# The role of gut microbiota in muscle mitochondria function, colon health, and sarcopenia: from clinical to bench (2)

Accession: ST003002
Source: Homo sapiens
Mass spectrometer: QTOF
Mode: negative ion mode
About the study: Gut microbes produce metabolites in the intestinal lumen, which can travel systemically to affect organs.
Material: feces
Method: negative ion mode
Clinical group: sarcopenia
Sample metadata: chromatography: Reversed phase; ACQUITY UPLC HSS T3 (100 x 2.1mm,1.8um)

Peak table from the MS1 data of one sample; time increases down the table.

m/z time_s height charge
435.329 501 1.1e3 -
895.659 501 1.0e3 1
534.303 501 9.4e2 -
494.294 501 6.9e2 1
377.232 501 6.9e2 -
770.861 501 3.3e2 -
378.248 502 1.0e3 -
351.229 502 7.8e2 -
576.253 502 3.7e2 -
500.911 502 3.0e2 -
329.175 503 1.3e3 -
285.185 503 5.7e2 -
518.338 503 5.2e2 -
443.168 503 4.9e2 -
554.302 503 4.8e2 -
519.340 503 3.5e2 -
556.346 503 2.9e2 -
493.295 503 2.7e2 -
578.344 503 6.6e2 -
581.319 503 6.1e2 -
453.320 503 2.9e2 -
495.367 504 3.9e2 -
512.321 504 2.5e2 -
219.845 506 5.4e2 -
495.277 506 5.2e2 -
186.158 506 3.9e2 -
160.935 506 3.5e2 -
257.819 506 6.6e2 -
411.214 506 5.6e2 -
195.933 506 4.8e2 -
117.019 506 3.9e2 -
172.884 506 3.4e2 -
511.270 506 3.0e2 -
255.821 507 4.7e2 -
223.206 508 8.6e2 -
222.952 508 9.2e2 -
449.291 508 3.0e2 -
145.864 508 2.5e2 -
422.267 509 7.0e2 -
485.301 509 4.7e2 -
